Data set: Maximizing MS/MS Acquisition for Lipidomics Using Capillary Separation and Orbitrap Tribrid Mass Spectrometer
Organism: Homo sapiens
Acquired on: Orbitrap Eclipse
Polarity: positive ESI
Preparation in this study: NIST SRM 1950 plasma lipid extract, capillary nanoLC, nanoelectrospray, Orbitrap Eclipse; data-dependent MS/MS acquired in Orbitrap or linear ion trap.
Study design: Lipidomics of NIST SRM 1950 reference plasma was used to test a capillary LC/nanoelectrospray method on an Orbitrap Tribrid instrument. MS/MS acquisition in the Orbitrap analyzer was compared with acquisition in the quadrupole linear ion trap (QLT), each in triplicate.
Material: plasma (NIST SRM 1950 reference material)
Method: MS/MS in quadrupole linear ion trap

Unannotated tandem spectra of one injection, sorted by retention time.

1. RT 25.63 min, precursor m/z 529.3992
* 184.0571;100
* 104.1410;53
* 472.3400;35
* 469.2361;29
* 510.4080;16
* 85.0641;12
* 125.0571;12
* 416.1910;9
* 133.0880;8
* 163.1630;7
* 472.7190;7
* 181.0461;6
* 71.0490;6
* 527.8950;5
* 333.2410;5
* 429.3011;5
* 283.0891;5
* 360.0070;5

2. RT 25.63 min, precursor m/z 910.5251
* 283.0390;100
* 184.0300;34
* 267.9611;32
* 325.1091;29
* 146.9801;29
* 86.0891;29
* 326.2290;27
* 417.3921;23
* 483.4540;22
* 268.9030;21
* 637.4050;21
* 325.7990;21
* 431.9420;20
* 548.5190;20
* 327.2820;18
* 322.1120;18
* 550.5981;18
* 377.0640;18

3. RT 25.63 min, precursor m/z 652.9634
* 554.9720;100
* 470.6870;46
* 512.8470;41
* 428.8321;33
* 471.0300;27
* 587.0101;22
* 402.4871;22
* 386.6821;20
* 638.3640;20
* 513.2640;20
* 559.8641;17
* 401.6701;13
* 526.7211;11
* 543.5130;11
* 444.0280;10
* 299.8730;9
* 552.8480;8
* 314.3840;8

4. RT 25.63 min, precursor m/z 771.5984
* 184.0330;100
* 185.0030;40
* 186.0230;28
* 86.1040;5

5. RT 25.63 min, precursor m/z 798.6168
* 184.0401;100
* 185.0140;17
* 186.0540;13
* 86.0670;6

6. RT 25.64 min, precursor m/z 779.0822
* 184.0831;100
* 597.5590;95
* 146.9240;40
* 721.5900;33
* 575.6050;32
* 86.0050;21

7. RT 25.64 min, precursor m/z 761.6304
* 184.0161;100
* 185.0430;40
* 186.0891;28
* 86.0601;6
* 187.0560;4

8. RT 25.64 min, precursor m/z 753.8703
* 183.7920;100
* 482.3910;9
* 511.4300;4
* 570.6050;4

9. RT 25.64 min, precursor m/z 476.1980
* 423.2710;100
* 367.1050;70
* 142.0781;42
* 241.0920;33
* 226.9790;28
* 222.9800;28
* 302.0091;28
* 372.1111;26
* 239.0601;23
* 221.2150;23
* 240.0790;21
* 166.9840;20
* 299.9871;20
* 86.0480;20
* 284.3150;18
* 297.1260;18
* 226.1640;17
* 222.0110;15

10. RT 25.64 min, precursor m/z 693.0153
* 554.1221;100
* 585.8541;44
* 427.8460;42
* 511.8550;27
* 526.8851;26
* 184.1260;24
* 385.8741;24
* 401.0331;21
* 527.9830;20
* 471.0160;20
* 401.9110;16
* 470.5190;15
* 384.7071;14
* 426.6671;14
* 623.5781;14
* 442.7721;13
* 469.7881;13
* 102.1030;13

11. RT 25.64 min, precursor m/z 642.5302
* 495.3951;100
* 397.2290;51
* 495.8210;14
* 67.1001;14
* 70.8910;13
* 133.1540;12
* 83.1051;12
* 203.1830;11
* 175.0320;11
* 383.3570;11
* 471.4401;10
* 95.1300;10
* 85.1150;10
* 80.9890;9
* 355.2470;9
* 341.2770;9
* 411.3350;8
* 568.5190;8

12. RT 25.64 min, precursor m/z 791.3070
* 732.5920;100
* 608.5870;48
* 147.0081;16
* 86.0820;15
* 586.5840;14
* 731.5950;8
* 607.5570;6
* 71.0281;6
* 184.0650;5

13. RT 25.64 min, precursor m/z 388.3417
* 129.0290;100
* 111.0341;67
* 147.0540;44
* 227.0950;21
* 101.0590;21
* 225.9831;17
* 56.9690;14
* 71.0320;12
* 225.0151;11
* 228.0181;10
* 241.0670;9
* 91.0670;9
* 73.0490;8
* 222.1720;8
* 331.8911;7
* 285.0510;7
* 355.0431;7
* 149.0330;7

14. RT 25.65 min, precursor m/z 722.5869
* 184.0331;100
* 598.5261;88
* 146.9350;52
* 185.0500;51
* 186.0310;31
* 576.5010;22
* 187.1020;14
* 86.0801;11
* 133.0940;10
* 581.6050;10
* 359.3710;8
* 89.0290;6
* 309.2560;6
* 109.0401;6
* 597.5230;5
* 376.7570;5
* 95.1100;5
* 71.0940;5

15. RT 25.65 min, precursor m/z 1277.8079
* 183.9711;100
* 1095.6390;22
* 103.9111;20
* 394.7360;19
* 506.5540;19
* 434.7990;17
* 626.6600;16
* 644.7800;15
* 261.9670;15
* 706.0100;14
* 506.9300;12
* 511.1641;11
* 841.6770;11
* 781.1771;10
* 773.0370;10
* 536.4250;10
* 754.0040;9
* 442.7770;7

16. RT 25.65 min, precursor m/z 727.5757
* 184.0081;100
* 544.5960;43
* 668.4990;29
* 146.9060;12
* 727.5720;11
* 86.0390;9

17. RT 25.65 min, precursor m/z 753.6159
* 183.9740;100

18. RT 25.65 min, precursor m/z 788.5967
* 184.0141;100
* 186.1150;33
* 185.0500;33
* 729.5220;19
* 605.5670;15
* 86.0410;11
* 146.9610;8
* 187.0370;6
* 95.1220;6
* 647.4941;4
* 522.0411;4

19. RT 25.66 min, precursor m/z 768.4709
* 183.7940;100
* 183.1510;25
* 86.9790;22
* 482.4060;13
* 99.9080;6

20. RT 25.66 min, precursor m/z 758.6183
* 184.1050;100
* 185.0130;33
* 186.0150;14

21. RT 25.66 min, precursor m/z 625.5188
* 341.3321;100
* 95.0611;34
* 569.4480;25
* 81.0440;24
* 91.0590;22
* 71.0160;18
* 109.1090;18
* 67.0250;16
* 119.0370;15
* 339.2250;15
* 85.0380;15
* 97.1141;14
* 78.9900;14
* 93.0731;14
* 131.0180;13
* 117.0571;13
* 105.1281;11
* 83.0920;11

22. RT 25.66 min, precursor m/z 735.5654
* 184.0421;100
* 185.1111;32
* 186.0370;16
* 146.8970;10
* 611.5610;8

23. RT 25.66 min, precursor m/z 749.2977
* 184.0630;100
* 386.3230;84
* 385.2961;57
* 364.1801;30
* 185.0410;29
* 365.1300;21
* 732.3151;17
* 186.0930;14
* 146.9351;14
* 93.0210;10
* 267.1690;9
* 95.0350;9
* 81.1150;9
* 91.1260;9
* 133.1431;8
* 288.2620;7
* 625.5370;7
* 121.1411;7

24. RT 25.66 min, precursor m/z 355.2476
* 285.0700;100
* 91.0270;82
* 73.0480;51
* 56.9320;16
* 268.8730;15
* 249.2141;7
* 267.2030;7
* 302.9070;5
* 147.1140;4

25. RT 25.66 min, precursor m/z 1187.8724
* 85.9610;100
* 184.0760;64
* 86.9080;19
* 365.2341;19
* 728.9450;14
* 816.5500;13
* 183.1791;12
* 366.0370;11
* 1107.6720;10
* 368.2380;9
* 526.1980;9
* 504.3970;9
* 536.2640;9
* 586.2181;9
* 490.3490;8
* 298.3690;8
* 483.1300;7
* 591.9570;7

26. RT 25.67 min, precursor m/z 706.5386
* 184.0650;100
* 185.0580;50
* 186.1080;19
* 133.0850;10
* 89.0090;7
* 264.2720;4
* 262.1911;4

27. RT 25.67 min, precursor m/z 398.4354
* 199.0690;100
* 57.0370;82
* 371.7510;73
* 101.0751;62
* 70.9891;50
* 357.8410;48
* 111.0000;46
* 83.0800;33
* 129.1040;33
* 85.0590;30
* 299.0580;29
* 147.1050;21
* 339.2980;11
* 98.9490;11
* 142.8941;10
* 381.3000;10
* 355.8881;9
* 357.2970;9

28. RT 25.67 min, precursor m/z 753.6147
* 184.1090;100
* 184.9800;35
* 186.0170;15
* 570.6171;5

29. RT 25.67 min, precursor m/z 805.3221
* 622.5910;100
* 184.0240;83
* 746.5470;38
* 146.9280;27
* 86.0710;24
* 621.6461;17
* 185.0670;14
* 600.4901;10
* 203.1510;5
* 83.0571;5
* 97.0300;4
* 87.0161;4
* 502.2890;4
* 313.2461;4

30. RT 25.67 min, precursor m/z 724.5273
* 361.3281;100
* 364.2061;49
* 203.1280;17
* 80.9451;15
* 266.2450;14
* 337.1960;14
* 95.0800;11
* 129.0900;9
* 133.0320;9
* 93.0301;9
* 109.1130;8
* 119.0850;8
* 67.0091;8
* 121.0720;8
* 91.0720;7
* 583.5920;7
* 335.2090;7
* 175.1280;7

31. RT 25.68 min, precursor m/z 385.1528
* 227.0280;100
* 225.0591;77
* 223.1700;50
* 240.9921;45
* 238.9790;37
* 301.1020;35
* 226.0860;32
* 221.0690;27
* 149.0150;25
* 91.0530;24
* 297.1980;23
* 166.8980;21
* 72.9641;19
* 331.2061;18
* 222.1251;18
* 229.0650;18
* 369.2380;17
* 169.0470;14

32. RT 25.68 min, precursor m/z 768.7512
* 183.9341;100
* 86.9670;16
* 482.4010;14
* 97.9750;6
* 106.8520;5
* 127.8350;5

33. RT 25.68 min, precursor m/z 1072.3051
* 355.0781;100
* 359.0601;67
* 356.0620;54
* 285.0310;47
* 299.1091;47
* 359.9061;29
* 344.9051;11
* 285.8631;9
* 428.8221;9
* 343.0380;9
* 372.8910;8
* 239.0680;7
* 300.2191;7
* 324.8250;7
* 429.3450;6
* 148.9670;6
* 296.9850;6
* 90.8630;5

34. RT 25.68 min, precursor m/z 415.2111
* 119.1300;100
* 120.0400;59
* 345.8890;11
* 345.1290;6
* 91.0581;6
* 216.2611;5
* 202.1431;5
* 74.0311;5
* 151.0490;5

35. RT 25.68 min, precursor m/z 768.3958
* 183.8590;100
* 183.2130;23
* 482.4350;11

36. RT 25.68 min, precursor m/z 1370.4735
* 589.8900;100
* 547.8160;65
* 546.9440;63
* 505.8230;62
* 649.9711;57
* 462.4240;54
* 463.6501;53
* 574.8251;52
* 523.8080;46
* 678.1761;46
* 618.8820;44
* 785.8411;43
* 590.5781;39
* 561.9531;39
* 695.9880;38
* 617.0570;38
* 592.9221;37
* 464.6780;36

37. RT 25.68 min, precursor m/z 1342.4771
* 462.7251;100
* 574.8730;76
* 588.9070;69
* 647.8800;66
* 546.7580;63
* 461.8071;43
* 532.7750;40
* 605.8730;35
* 616.8500;34
* 648.9620;33
* 490.8201;30
* 464.3670;22
* 687.0001;22
* 504.0121;20
* 503.0240;19
* 521.6900;19
* 604.8310;19
* 633.9590;19

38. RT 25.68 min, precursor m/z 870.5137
* 184.0511;100
* 464.4030;25
* 185.0770;10
* 286.9250;10
* 242.9841;6
* 539.3130;6
* 465.3281;5

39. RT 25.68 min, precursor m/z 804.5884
* 184.1060;100
* 86.0690;17
* 185.0990;16
* 620.4041;7
* 146.9830;7
* 757.5400;6
* 186.0580;6

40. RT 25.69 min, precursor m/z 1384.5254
* 675.9360;100
* 616.9440;87
* 648.8660;55
* 504.7761;36
* 462.8150;35
* 588.9550;34
* 546.7581;28
* 532.6401;25
* 521.9700;24
* 674.9860;22
* 547.7031;20
* 616.2040;20
* 629.8890;19
* 589.8190;16
* 574.7270;16
* 647.9681;15
* 564.0020;14
* 603.6810;14

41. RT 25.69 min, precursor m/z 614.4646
* 502.3130;100
* 558.4061;54
* 328.3320;41
* 501.3511;32
* 327.2970;32
* 310.2420;31
* 89.0020;31
* 133.0011;31
* 83.0961;21
* 597.4450;19
* 446.3160;18
* 95.0660;17
* 502.7070;17
* 356.2020;13
* 131.0720;13
* 91.0670;12
* 203.2050;12
* 357.0321;10

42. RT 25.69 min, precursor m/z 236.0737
* 219.0600;100
* 95.1050;56
* 140.9520;54
* 56.9790;46
* 180.1001;36
* 179.0461;18
* 58.0810;18
* 76.8760;10
* 105.0930;9
* 58.9730;7
* 89.0490;6
* 102.0860;5
* 220.1511;5
* 42.9441;5

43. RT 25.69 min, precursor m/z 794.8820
* 183.8220;100
* 86.8890;21
* 508.4610;9
* 182.9120;5

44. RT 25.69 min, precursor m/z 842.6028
* 783.6061;100
* 659.5670;78
* 146.9651;44
* 184.0791;43
* 637.6171;26
* 783.2330;17
* 83.1170;16
* 784.1561;5
* 111.1260;5

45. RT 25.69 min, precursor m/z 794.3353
* 183.9660;100
* 508.4190;9

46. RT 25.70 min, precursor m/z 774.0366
* 184.0491;100
* 185.0940;34
* 185.9921;13
* 86.0491;12
* 592.4760;10
* 146.9310;6
* 355.1220;6
* 541.8090;6
* 509.7161;4
* 570.5051;4

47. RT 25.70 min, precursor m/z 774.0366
* 184.0410;100
* 511.8490;84
* 593.4670;83
* 716.9280;55
* 544.0310;52
* 717.5021;47
* 147.0170;38
* 571.6310;34
* 515.9730;33
* 357.7670;32
* 606.9091;30
* 565.9260;26
* 468.9160;25
* 426.7450;23
* 484.8441;23
* 636.5660;22
* 442.7621;22
* 86.0500;22

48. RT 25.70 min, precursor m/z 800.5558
* 184.0910;100
* 185.0430;23
* 186.0620;11
* 385.2931;9
* 86.0561;6

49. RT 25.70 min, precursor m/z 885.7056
* 184.0170;100
* 282.8180;72
* 341.2310;61
* 817.6780;51
* 283.1390;32
* 634.6550;32
* 415.4370;27
* 203.1380;26
* 358.0060;25
* 759.2420;25
* 86.0250;23
* 287.2530;19
* 758.7361;19
* 184.9740;17
* 80.9930;17
* 104.0930;15
* 307.8810;15
* 109.1191;14

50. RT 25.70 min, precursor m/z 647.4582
* 591.4141;100
* 535.3500;73
* 479.1871;14
* 479.5140;11
* 184.0371;7
* 592.0760;4

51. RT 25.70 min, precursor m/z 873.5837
* 184.0160;100
* 465.2771;36
* 570.6520;32
* 464.3811;20
* 244.1161;20
* 304.0431;18
* 86.0280;15
* 425.2430;14
* 284.0920;14
* 287.9300;13
* 466.1420;12
* 527.5950;11
* 518.2790;9
* 346.2360;9
* 269.3321;9
* 269.0270;8
* 104.0150;8
* 272.3380;8

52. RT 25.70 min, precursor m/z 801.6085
* 184.1001;100
* 185.1150;20
* 186.0390;11
* 385.2620;8
* 386.2280;6
* 86.0410;6

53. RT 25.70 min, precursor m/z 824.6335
* 184.1171;100
* 185.0831;24
* 186.0720;11
* 86.1090;6

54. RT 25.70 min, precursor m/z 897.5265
* 490.4250;100
* 86.1141;61
* 242.0180;55
* 285.8871;29
* 183.9471;27
* 259.8080;17
* 97.1180;16
* 204.9570;12
* 182.9881;10
* 191.1380;10
* 464.3511;9
* 522.4740;8
* 505.2670;8
* 850.4170;8
* 288.0800;8
* 210.9511;8
* 529.1741;7
* 227.2280;7

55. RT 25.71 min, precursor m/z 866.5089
* 104.1320;100
* 184.1630;72
* 307.8170;59
* 86.1081;46
* 777.9370;39
* 147.0711;38
* 208.0030;38
* 305.9640;35
* 311.3841;33
* 283.9191;32
* 504.2580;29
* 225.7821;29
* 683.6111;29
* 109.0191;28
* 764.2600;27
* 542.8921;25
* 518.2180;24
* 467.1700;23

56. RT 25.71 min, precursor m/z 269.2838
* 99.0760;100
* 54.9400;32
* 56.9960;8
* 80.9990;8
* 68.9450;5

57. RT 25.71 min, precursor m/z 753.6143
* 610.5980;100
* 183.9971;64
* 71.0571;27
* 86.0630;6
* 609.5760;5

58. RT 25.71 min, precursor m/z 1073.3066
* 355.0640;100
* 359.0150;91
* 360.8670;73
* 284.9640;58
* 356.0331;49
* 299.1081;47
* 361.2000;45
* 301.0650;43
* 362.0280;39
* 356.9680;37
* 286.0250;36
* 91.0990;32
* 359.9960;30
* 873.1791;25
* 149.0941;25
* 415.9521;23
* 430.7391;22
* 357.8910;21

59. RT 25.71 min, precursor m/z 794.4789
* 183.8110;100
* 86.9600;22
* 508.4720;9
* 182.9030;5
* 611.5980;4

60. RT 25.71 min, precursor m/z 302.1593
* 99.0530;100
* 213.0961;17
* 302.1551;15
* 102.0340;11
* 141.0510;6
* 202.0901;6
* 123.0930;5
